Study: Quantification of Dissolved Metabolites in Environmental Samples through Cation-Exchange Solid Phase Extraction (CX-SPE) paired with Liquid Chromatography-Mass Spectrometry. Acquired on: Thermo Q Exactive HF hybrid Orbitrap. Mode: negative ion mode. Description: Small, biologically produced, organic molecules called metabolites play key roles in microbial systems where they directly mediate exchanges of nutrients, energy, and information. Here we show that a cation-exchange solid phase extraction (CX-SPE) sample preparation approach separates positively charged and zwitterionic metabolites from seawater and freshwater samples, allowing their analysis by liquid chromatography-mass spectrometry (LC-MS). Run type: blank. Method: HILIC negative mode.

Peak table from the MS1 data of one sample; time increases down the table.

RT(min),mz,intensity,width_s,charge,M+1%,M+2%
8.59,177.078,2.1e5,5,-,-,-
8.59,172.062,1.9e5,5,-,-,-
8.59,160.062,1.8e5,7,-,-,-
8.59,225.089,1.7e5,5,-,-,-
8.59,160.051,1.6e5,5,-,-,-
8.59,216.089,1.6e5,4,-,-,-
8.59,191.093,1.5e5,5,-,-,-
8.59,185.083,1.4e5,5,-,-,-
8.59,178.062,1.4e5,4,-,-,-
8.59,161.046,1.4e5,9,-,-,-
8.59,190.073,1.4e5,9,-,-,-
8.59,174.067,1.2e5,7,-,-,-
8.59,135.056,1.2e5,8,-,-,-
8.59,161.083,1.1e5,5,-,-,-
8.59,72.992,1.1e5,17,-,-,-
8.59,193.073,1.1e5,4,-,-,-
8.59,230.105,1.1e5,7,-,-,-
8.59,174.078,1.1e5,4,-,-,-
8.59,210.078,1.1e5,12,-,-,-
8.59,204.089,1.1e5,7,-,-,-
8.59,183.067,1.1e5,5,-,-,-
8.59,165.077,1.0e5,9,-,-,-
8.59,201.089,9.9e4,11,-,-,-
8.59,191.057,9.7e4,5,-,-,-
8.59,255.100,9.7e4,5,-,-,-
8.59,224.094,9.5e4,4,-,-,-
8.59,243.100,9.4e4,5,-,-,-
8.59,158.046,9.4e4,6,-,-,-
8.59,156.056,9.4e4,7,-,-,-
8.59,239.106,9.3e4,5,-,-,-
8.59,158.072,9.3e4,5,-,-,-
8.59,156.996,9.1e4,7,-,-,-
8.59,242.105,8.4e4,9,-,-,-
8.59,151.062,8.2e4,5,-,-,-
8.59,89.013,8.0e4,13,-,-,-
8.59,217.073,7.5e4,7,-,-,-
8.59,227.105,7.1e4,8,-,-,-
8.59,237.090,7.1e4,12,-,-,-
8.59,211.074,7.1e4,7,-,-,-
8.59,199.073,7.0e4,11,-,-,-
8.59,205.073,6.9e4,10,-,-,-
8.59,159.030,6.5e4,9,-,-,-
8.59,188.057,6.4e4,13,-,-,-
8.59,176.057,6.3e4,7,-,-,-
8.59,172.992,6.2e4,9,-,-,-
8.59,203.057,6.1e4,4,-,-,-
8.59,187.073,5.9e4,3,-,-,-
8.59,218.105,5.7e4,8,-,-,-
8.59,93.018,5.6e4,8,-,-,-
8.59,117.045,5.1e4,10,-,-,-
8.59,180.077,4.9e4,12,-,-,-
8.59,228.070,4.6e4,27,-,-,-
8.59,103.039,4.6e4,5,-,-,-
8.59,241.085,4.5e4,9,-,-,-
8.59,141.066,4.4e4,11,-,-,-
8.59,112.014,3.8e4,15,-,-,-
8.59,146.046,3.8e4,6,-,-,-
8.59,108.032,3.7e4,8,-,-,-
8.59,366.036,3.7e4,29,-,-,-
8.59,244.120,3.7e4,11,-,-,-
8.59,176.046,3.5e4,9,-,-,-
8.59,99.044,3.5e4,32,-,-,-
8.60,179.057,2.8e5,5,-,-,-
8.60,149.046,1.6e5,5,-,-,-
8.60,110.071,1.0e5,8,-,-,-
8.60,84.019,9.9e4,9,-,-,-
8.60,228.089,9.4e4,5,-,-,-
8.60,127.050,8.0e4,17,-,-,-
8.60,154.062,6.8e4,6,-,-,-
8.60,61.027,6.7e4,18,-,-,-
8.60,94.040,6.6e4,8,-,-,-
8.60,88.987,5.9e4,9,-,-,-
8.60,122.071,5.8e4,6,-,-,-
8.60,100.003,5.3e4,30,-,-,-
8.60,115.050,4.8e4,16,-,-,-
8.63,87.008,1.2e5,81,-,-,-
8.63,125.899,8.8e4,26,-,-,-
8.66,122.035,2.2e5,4,-,-,-
8.66,65.997,1.9e5,13,-,-,-
8.66,104.024,7.9e4,12,-,-,-
8.66,92.032,4.4e4,18,-,-,-
8.68,227.182,4.5e4,20,-,-,-
8.70,78.966,2.1e5,273,-,-,-
8.70,212.019,5.5e4,21,-,-,-
8.70,227.184,5.5e4,20,-,-,-
8.71,200.986,4.3e4,10,-,-,-
8.73,167.053,1.3e5,8,-,-,-
8.73,183.992,6.2e4,10,-,-,-
8.73,171.102,4.1e4,87,-,-,-
8.74,179.997,5.5e4,13,-,-,-
8.74,233.155,3.6e4,43,-,-,-
8.77,116.034,1.0e5,14,-,-,-
8.79,234.042,4.9e4,61,-,-,-
8.79,91.039,3.7e4,44,-,-,-
8.81,105.018,8.8e4,8,-,-,-
8.81,195.906,4.3e4,14,-,-,-
8.82,377.983,4.5e4,61,-,-,-
8.84,140.071,1.8e5,203,-,-,-
8.85,217.108,6.7e4,25,-,-,-
8.85,158.126,3.7e4,49,-,-,-
8.87,222.964,4.6e4,10,-,-,-
8.88,216.089,1.1e5,7,-,-,-
8.88,161.083,8.2e4,15,-,-,-
8.88,191.093,7.5e4,7,-,-,-
8.88,204.089,6.5e4,6,-,-,-
8.88,94.004,6.0e4,8,-,-,-
8.88,138.985,4.5e4,6,-,-,-
8.88,228.070,4.2e4,30,-,-,-
8.88,366.036,4.2e4,17,-,-,-
8.90,135.067,2.5e5,4,-,-,-
8.90,90.009,2.0e5,6,-,-,-
8.90,108.019,1.9e5,4,-,-,-
8.90,179.057,1.6e5,4,-,-,-
8.90,202.073,1.3e5,9,-,-,-
8.90,108.056,1.2e5,5,-,-,-
8.90,119.024,1.2e5,4,-,-,-
8.90,111.019,1.2e5,13,-,-,-
8.90,160.062,1.2e5,4,-,-,-
8.90,200.094,1.1e5,8,-,-,-
8.90,178.062,1.1e5,5,-,-,-
8.90,161.046,1.1e5,9,-,-,-
8.90,185.083,1.1e5,12,-,-,-
8.90,162.078,1.0e5,6,-,-,-
8.90,85.999,9.2e4,4,-,-,-
8.90,152.046,9.1e4,15,-,-,-
8.90,151.062,7.7e4,6,-,-,-
8.90,140.046,7.2e4,5,-,-,-
8.90,139.965,6.9e4,5,-,-,-
8.90,149.083,6.3e4,6,-,-,-
8.90,94.040,6.1e4,5,-,-,-
8.90,237.089,5.9e4,12,-,-,-
8.90,243.100,5.8e4,19,-,-,-
8.90,199.073,5.8e4,25,-,-,-
8.90,80.916,5.7e4,7,-,-,-
8.90,255.100,5.3e4,10,-,-,-
8.90,109.051,5.2e4,20,-,-,-
8.90,219.089,5.1e4,6,-,-,-
8.90,126.066,5.0e4,5,-,-,-
8.90,126.030,4.9e4,8,-,-,-
8.90,200.057,4.3e4,14,-,-,-
8.90,217.072,4.3e4,11,-,-,-
8.90,123.067,4.3e4,37,-,-,-
8.90,223.073,3.9e4,7,-,-,-
8.90,241.084,3.6e4,17,-,-,-
8.91,120.959,2.8e5,10,-,-,-
8.91,167.053,1.3e5,10,-,-,-
8.91,159.968,6.8e4,9,-,-,-
8.91,349.075,4.0e4,9,-,-,-
8.91,61.010,4.0e4,13,-,-,-
8.91,176.094,3.5e4,7,-,-,-
8.93,79.956,2.8e5,66,-,-,-
8.95,311.952,4.0e4,8,-,-,-
8.96,95.060,6.2e4,21,-,-,-
8.96,212.016,4.5e4,7,-,-,-
8.96,240.089,3.6e4,14,-,-,-
8.98,138.019,9.8e4,5,-,-,-
8.98,113.060,6.8e4,17,-,-,-
8.98,122.024,3.5e4,28,-,-,-
8.99,93.972,4.0e4,28,-,-,-
8.99,166.093,3.7e4,122,-,-,-
9.01,114.935,1.7e5,4,-,-,-
9.01,102.055,1.2e5,232,-,-,-
9.01,155.035,4.3e4,15,-,-,-
9.01,115.029,4.0e4,17,-,-,-
9.01,207.050,3.7e4,44,-,-,-
9.02,123.970,5.1e4,11,-,-,-
9.04,272.019,1.6e5,275,-,-,-
9.04,118.050,5.8e4,18,-,-,-
9.04,100.960,3.9e4,24,-,-,-
9.06,114.935,1.9e5,8,-,-,-
9.06,176.997,1.1e5,9,-,-,-
9.06,127.076,8.2e4,18,-,-,-
9.06,125.899,6.2e4,23,-,-,-
9.06,162.030,4.4e4,7,-,-,-
9.07,288.058,7.1e4,13,-,-,-
9.07,61.027,7.0e4,25,-,-,-
9.07,238.128,4.0e4,51,-,-,-
9.09,212.017,5.4e4,34,-,-,-
9.10,94.997,4.8e4,14,-,-,-
9.15,122.035,2.6e5,7,-,-,-
9.15,147.067,2.2e5,7,-,-,-
9.15,160.051,9.9e4,8,-,-,-
9.15,107.037,7.1e4,17,-,-,-
9.15,176.057,4.7e4,14,-,-,-
9.17,167.053,1.5e5,15,-,-,-
9.17,164.082,9.6e4,15,-,-,-
9.17,69.008,9.5e4,9,-,-,-
9.17,76.987,7.3e4,4,-,-,-
9.17,148.062,6.9e4,10,-,-,-
9.17,180.077,4.4e4,29,-,-,-
9.17,255.100,4.0e4,42,-,-,-
9.17,115.050,3.9e4,25,-,-,-
9.20,61.017,6.2e4,23,-,-,-
9.21,171.831,4.9e4,8,-,-,-
9.21,79.029,4.3e4,21,-,-,-
9.21,95.984,3.5e4,8,-,-,-
9.23,132.867,1.5e5,13,-,-,-
9.23,287.912,5.8e4,18,-,-,-
9.23,227.180,5.1e4,35,-,-,-
9.23,117.045,4.3e4,44,-,-,-
9.24,288.909,2.1e5,10,-,-,-
9.24,123.901,1.7e5,191,-,-,-
9.24,96.969,1.6e5,12,-,-,-
9.24,196.065,1.5e5,19,-,-,-
9.24,209.934,1.2e5,9,-,-,-
9.24,346.872,8.8e4,18,-,-,-
9.24,167.836,7.8e4,8,-,-,-
9.24,125.899,7.7e4,22,-,-,-
9.24,348.870,7.1e4,10,-,-,-
9.24,226.010,5.7e4,11,-,-,-
9.24,268.902,5.7e4,14,-,-,-
9.24,259.936,5.3e4,43,-,-,-
9.24,61.006,4.6e4,12,-,-,-
9.24,211.931,3.6e4,16,-,-,-
9.26,257.939,1.3e5,29,-,-,-
9.26,177.981,1.1e5,10,-,-,-
9.26,169.833,1.0e5,8,-,-,-
9.26,134.864,9.5e4,17,-,-,-
9.26,92.927,7.8e4,9,-,-,-
9.26,98.966,7.4e4,9,-,-,-
9.26,74.961,6.6e4,11,-,-,-
9.26,134.894,5.9e4,12,-,-,-
9.26,94.924,5.7e4,8,-,-,-
9.28,224.013,1.2e5,13,-,-,-
9.28,93.044,1.1e5,14,-,-,-
9.28,119.946,6.8e4,12,-,-,-
9.29,199.007,4.6e4,14,-,-,-
9.29,364.890,4.5e4,22,-,-,-
9.29,219.088,3.9e4,16,-,-,-
9.32,114.935,1.6e5,13,-,-,-
9.32,134.071,1.2e5,6,-,-,-
9.32,125.035,1.2e5,5,-,-,-
9.32,179.057,9.6e4,7,-,-,-
9.32,160.062,8.3e4,4,-,-,-
9.32,84.019,7.6e4,23,-,-,-
9.32,76.003,7.2e4,20,-,-,-
9.32,84.027,6.2e4,47,-,-,-
9.32,126.030,4.8e4,4,-,-,-
9.32,88.987,4.2e4,26,-,-,-
9.32,155.045,3.8e4,28,-,-,-
9.32,115.029,3.8e4,11,-,-,-
9.34,65.997,1.5e5,9,-,-,-
9.34,135.067,1.2e5,10,-,-,-
9.34,132.029,9.8e4,12,-,-,-
9.34,104.024,6.6e4,4,-,-,-
9.34,182.047,6.1e4,11,-,-,-
9.34,137.046,5.8e4,20,-,-,-
9.34,241.085,5.1e4,11,-,-,-
9.34,94.040,5.1e4,10,-,-,-
9.34,201.089,3.9e4,9,-,-,-
9.34,151.051,3.6e4,16,-,-,-
9.36,134.972,6.6e4,67,-,-,-
9.39,121.029,2.6e5,28,-,-,-
9.39,184.109,4.0e4,61,-,-,-
9.40,166.014,4.1e4,23,-,-,-
9.42,157.086,3.7e4,70,-,-,-
9.44,61.010,4.5e4,16,-,-,-
9.45,167.053,1.3e5,23,-,-,-
9.45,471.944,3.6e4,9,-,-,-
9.47,114.935,1.5e5,11,-,-,-
9.48,143.034,2.5e5,12,-,-,-
9.48,166.022,6.2e4,38,-,-,-
9.48,95.984,3.8e4,9,-,-,-
9.50,115.050,4.4e4,26,-,-,-
9.50,149.083,4.2e4,23,-,-,-
9.50,151.051,3.9e4,23,-,-,-
9.50,125.071,3.7e4,22,-,-,-
9.51,66.009,2.5e5,5,-,-,-
9.51,110.035,2.5e5,9,-,-,-
9.51,175.062,2.3e5,8,-,-,-
9.51,65.997,1.9e5,8,-,-,-
9.51,138.066,1.9e5,12,-,-,-
9.51,93.008,1.9e5,4,-,-,-
9.51,121.040,1.6e5,8,-,-,-
9.51,172.062,1.5e5,9,-,-,-
9.51,177.078,1.5e5,9,-,-,-
9.51,108.019,1.5e5,8,-,-,-
9.51,67.029,1.1e5,8,-,-,-
9.51,161.083,9.4e4,10,-,-,-
9.51,116.024,9.3e4,10,-,-,-
9.51,135.067,9.3e4,26,-,-,-
9.51,119.060,9.1e4,7,-,-,-
9.51,76.987,8.0e4,6,-,-,-
9.51,133.059,8.0e4,33,-,-,-
9.51,99.044,7.3e4,26,-,-,-
9.51,160.062,6.8e4,8,-,-,-
9.51,98.035,6.4e4,8,-,-,-
9.51,212.132,6.2e4,54,-,-,-
9.51,122.071,5.6e4,24,-,-,-
9.51,142.040,5.4e4,9,-,-,-
9.51,151.062,4.7e4,24,-,-,-
9.51,121.059,4.3e4,26,-,-,-
9.51,176.057,4.0e4,10,-,-,-
9.53,94.004,5.7e4,13,-,-,-
9.53,123.067,5.1e4,5,-,-,-
9.53,141.066,3.6e4,8,-,-,-
9.53,158.054,3.5e4,13,-,-,-
9.56,135.044,5.6e4,20,-,-,-
9.56,122.024,3.7e4,17,-,-,-
9.58,162.030,3.8e4,29,-,-,-
9.58,142.014,3.6e4,7,-,-,-
9.59,179.997,5.5e4,10,-,-,-
9.59,94.996,5.1e4,108,-,-,-
9.59,227.105,3.8e4,23,-,-,-
9.61,179.034,1.1e5,12,-,-,-
9.61,215.010,3.7e4,4,-,-,-
9.62,141.000,1.3e5,136,-,-,-
9.62,61.027,7.5e4,24,-,-,-
9.64,114.935,1.5e5,7,-,-,-
9.64,212.019,6.1e4,13,-,-,-
9.64,227.178,5.6e4,27,-,-,-
9.64,98.971,3.7e4,6,-,-,-
9.66,104.024,8.8e4,23,-,-,-
9.66,76.003,6.7e4,6,-,-,-
9.66,169.053,5.6e4,53,-,-,-
9.66,94.040,5.2e4,15,-,-,-
9.66,199.062,4.9e4,20,-,-,-
9.66,241.084,4.0e4,14,-,-,-
9.67,78.966,2.0e5,7,-,-,-
9.67,115.075,1.3e5,30,-,-,-
9.69,114.935,1.3e5,4,-,-,-
9.69,205.073,5.8e4,28,-,-,-
9.69,243.100,5.7e4,96,-,-,-
9.69,115.029,5.0e4,21,-,-,-
9.69,92.032,4.9e4,13,-,-,-
9.69,193.073,4.6e4,30,-,-,-
9.69,93.045,4.4e4,12,-,-,-
9.70,136.936,6.2e4,94,-,-,-
9.70,82.960,3.9e4,42,-,-,-
9.72,167.053,1.2e5,21,-,-,-
9.72,162.030,4.2e4,8,-,-,-
9.72,180.077,3.8e4,25,-,-,-
9.72,158.126,3.6e4,12,-,-,-
9.72,145.983,3.5e4,8,-,-,-
9.73,61.002,1.2e5,14,-,-,-
9.73,173.035,4.6e4,21,-,-,-
9.73,74.961,4.4e4,25,-,-,-
9.73,135.019,4.0e4,13,-,-,-
9.75,155.035,3.5e4,8,-,-,-
9.77,118.014,6.9e4,12,-,-,-
9.77,219.175,3.6e4,7,-,-,-
9.78,176.046,3.6e4,13,-,-,-
9.80,122.035,2.7e5,18,-,-,-
9.80,149.046,1.7e5,13,-,-,-
9.80,216.992,5.8e4,11,-,-,-
9.81,114.935,1.4e5,8,-,-,-
9.81,116.024,1.2e5,12,-,-,-
9.81,124.001,5.2e4,63,-,-,-
9.83,135.029,7.2e4,68,-,-,-
9.84,61.010,4.1e4,14,-,-,-
9.86,95.984,4.3e4,11,-,-,-
9.88,114.935,1.6e5,7,-,-,-
9.88,94.996,4.9e4,46,-,-,-
9.89,61.017,9.7e4,5,-,-,-
9.89,87.019,8.8e4,12,-,-,-
9.91,94.962,5.0e4,105,-,-,-
9.91,147.056,4.3e4,35,-,-,-
9.91,240.089,3.7e4,9,-,-,-
9.91,137.046,3.6e4,7,-,-,-
9.91,152.035,3.5e4,10,-,-,-
9.97,61.036,8.2e4,46,-,-,-
9.97,229.063,3.7e4,13,-,-,-
9.97,126.904,3.6e4,14,-,-,-
9.97,116.034,3.6e4,23,-,-,-
10.00,61.027,6.7e4,29,-,-,-
10.00,215.010,4.3e4,13,-,-,-
10.04,212.133,5.3e4,5,-,-,-
10.04,537.213,4.8e4,64,-,-,-
10.07,177.991,4.8e4,11,-,-,-
10.07,233.155,4.2e4,13,-,-,-
10.07,300.905,3.9e4,15,-,-,-
10.07,417.976,3.6e4,11,-,-,-
10.08,114.935,1.4e5,16,-,-,-
10.10,115.029,4.7e4,27,-,-,-
10.10,234.933,4.0e4,29,-,-,-
10.12,147.067,2.4e5,14,-,-,-
10.12,134.071,1.3e5,10,-,-,-
10.12,167.053,1.1e5,24,-,-,-
10.12,164.082,8.1e4,31,-,-,-
10.12,237.090,7.6e4,14,-,-,-
10.12,174.078,6.9e4,14,-,-,-
10.12,158.072,6.6e4,15,-,-,-
10.12,204.089,6.5e4,10,-,-,-
10.12,93.017,5.5e4,21,-,-,-
10.12,255.100,4.4e4,43,-,-,-
10.12,137.071,4.2e4,8,-,-,-
10.12,229.084,4.1e4,46,-,-,-
10.12,153.030,3.9e4,17,-,-,-
10.12,197.083,3.9e4,13,-,-,-
10.12,122.024,3.7e4,24,-,-,-
10.13,90.009,2.4e5,9,-,-,-
10.13,173.082,2.3e5,10,-,-,-
10.13,162.067,1.7e5,17,-,-,-
10.13,198.078,1.7e5,41,-,-,-
10.13,144.056,1.7e5,14,-,-,-
10.13,96.056,1.6e5,46,-,-,-
10.13,190.073,1.5e5,14,-,-,-
10.13,172.062,1.3e5,21,-,-,-
10.13,133.040,1.2e5,16,-,-,-
10.13,160.051,1.1e5,25,-,-,-
